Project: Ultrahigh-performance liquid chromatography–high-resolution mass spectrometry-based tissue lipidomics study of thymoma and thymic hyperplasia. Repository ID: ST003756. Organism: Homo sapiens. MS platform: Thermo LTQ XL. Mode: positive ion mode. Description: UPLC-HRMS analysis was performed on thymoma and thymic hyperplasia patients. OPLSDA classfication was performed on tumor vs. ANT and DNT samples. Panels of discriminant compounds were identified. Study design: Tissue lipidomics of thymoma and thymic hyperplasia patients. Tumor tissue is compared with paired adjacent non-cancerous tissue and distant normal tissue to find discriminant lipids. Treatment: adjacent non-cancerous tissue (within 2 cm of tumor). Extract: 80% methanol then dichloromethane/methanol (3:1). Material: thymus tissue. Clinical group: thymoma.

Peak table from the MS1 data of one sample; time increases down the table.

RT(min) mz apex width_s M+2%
13.81 883.646 1.4e4 15 -
13.81 732.591 9.0e3 14 -
13.81 203.424 6.7e3 18 -
13.82 814.716 1.2e4 18 -
13.82 852.682 1.0e4 36 -
13.84 782.606 1.7e4 21 -
13.84 199.984 9.1e3 5 -
13.84 338.321 5.6e3 24 -
13.86 756.591 6.2e4 13 -
13.86 972.733 4.0e4 12 16
13.86 273.494 6.3e3 23 -
13.86 426.820 5.7e3 14 -
13.86 951.635 5.2e3 24 -
13.87 813.650 2.5e4 13 -
13.87 813.729 2.0e4 18 -
13.87 813.619 1.1e4 9 -
13.87 199.987 8.6e3 14 -
13.87 429.385 5.4e3 28 -
13.89 384.325 1.2e4 5 -
13.89 429.392 1.2e4 16 -
13.89 813.158 5.8e3 13 -
13.90 787.638 4.4e4 13 17
13.90 787.708 4.4e4 11 16
13.90 384.360 2.8e4 36 -
13.90 813.661 2.6e4 23 -
13.90 813.718 2.2e4 33 -
13.90 787.618 1.6e4 12 -
13.92 594.581 4.7e4 11 -
13.92 787.593 1.0e4 14 -
13.92 787.785 7.0e3 17 -
13.94 857.631 2.8e4 12 -
13.94 946.717 2.7e4 11 20
13.94 338.330 1.4e4 11 -
13.94 413.311 1.2e4 11 -
13.94 826.676 9.9e3 10 -
13.94 892.677 9.2e3 15 -
13.94 925.618 7.2e3 15 -
13.94 799.951 6.5e3 24 -
13.94 197.171 5.6e3 15 -
13.95 809.649 4.1e4 13 -
